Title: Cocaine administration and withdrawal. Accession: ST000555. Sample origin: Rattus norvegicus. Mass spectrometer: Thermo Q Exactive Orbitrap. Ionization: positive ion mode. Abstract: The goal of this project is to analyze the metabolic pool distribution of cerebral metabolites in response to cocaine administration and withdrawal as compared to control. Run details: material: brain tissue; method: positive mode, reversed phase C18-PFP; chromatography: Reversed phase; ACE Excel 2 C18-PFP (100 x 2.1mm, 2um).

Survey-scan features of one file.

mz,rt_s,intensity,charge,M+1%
610.1,179,8.3e4,-,-
605.4,179,7.3e4,-,-
666.3,179,6.2e4,-,-
928.1,179,6.1e4,-,-
837.2,179,5.5e4,1,70
616.0,179,5.2e4,-,-
658.2,179,5.1e4,-,-
491.2,179,5.0e4,1,52
868.7,179,5.0e4,-,-
746.0,179,4.5e4,1,75
481.6,179,4.4e4,-,-
670.3,179,4.4e4,-,-
871.1,179,4.3e4,-,-
830.4,179,4.3e4,-,-
872.1,179,4.2e4,-,-
538.7,179,4.1e4,-,-
776.5,179,4.1e4,-,-
863.6,179,4.0e4,-,-
832.4,179,4.0e4,-,-
440.3,179,4.0e4,-,-
805.3,179,3.6e4,-,-
519.9,179,3.5e4,-,-
628.4,179,3.4e4,-,-
724.1,180,1.4e5,-,-
729.4,180,1.0e5,-,-
95.8,180,9.1e4,-,-
444.9,180,7.7e4,-,-
816.0,180,7.4e4,-,-
659.9,180,7.0e4,-,-
787.2,180,6.8e4,-,-
879.8,180,6.3e4,-,-
341.4,180,6.1e4,-,-
642.8,180,6.0e4,-,-
890.5,180,5.7e4,-,-
696.8,180,5.7e4,-,-
858.7,180,5.6e4,-,-
486.0,180,5.4e4,-,-
831.9,180,5.2e4,-,-
831.1,180,4.9e4,-,-
689.0,180,4.8e4,-,-
938.7,180,4.4e4,-,-
914.3,180,4.1e4,-,-
960.4,180,3.9e4,-,-
674.2,180,3.4e4,-,-
843.1,180,9.6e4,1,41
633.1,180,9.4e4,-,-
846.0,180,6.5e4,-,-
738.8,180,6.2e4,-,-
808.8,180,5.9e4,-,-
579.6,180,5.6e4,-,-
637.2,180,5.5e4,-,-
608.7,180,5.2e4,-,-
969.1,180,4.5e4,-,-
818.9,180,4.3e4,-,-
643.8,180,4.2e4,-,-
664.6,180,4.0e4,-,-
915.0,180,3.9e4,-,-
580.6,180,3.9e4,-,-
737.0,180,3.3e4,-,-
722.6,180,1.3e5,-,-
723.7,180,9.9e4,-,-
582.5,180,9.2e4,-,-
809.6,180,7.5e4,-,-
651.6,180,6.0e4,-,-
671.4,180,5.5e4,-,-
666.7,180,5.5e4,-,-
579.9,180,5.4e4,-,-
824.7,180,5.2e4,-,-
698.4,180,5.2e4,-,-
736.5,180,5.0e4,-,-
734.0,180,4.7e4,-,-
592.0,180,4.7e4,1,49
656.1,180,4.7e4,-,-
995.7,180,4.3e4,-,-
262.1,180,4.3e4,-,-
765.6,180,4.1e4,-,-
635.7,180,3.9e4,-,-
951.4,180,3.3e4,-,-
740.7,180,3.1e4,-,-
254.1,181,6.2e4,-,-
873.7,181,4.6e4,-,-
688.0,181,4.5e4,-,-
210.1,181,4.4e4,-,-
716.7,181,3.6e4,-,-
929.0,181,3.6e4,-,-
868.1,181,3.6e4,-,-
676.8,181,3.4e4,-,-
598.1,181,1.1e5,-,-
663.7,181,8.6e4,-,-
787.5,181,7.9e4,-,-
559.6,181,6.5e4,-,-
607.4,181,6.2e4,-,-
699.1,181,5.4e4,-,-
841.4,181,4.9e4,-,-
814.8,181,4.4e4,-,-
742.1,181,4.3e4,-,-
569.4,181,4.2e4,-,-
144.3,181,3.8e4,-,-
468.9,181,3.3e4,-,-
801.3,182,6.7e4,1,77
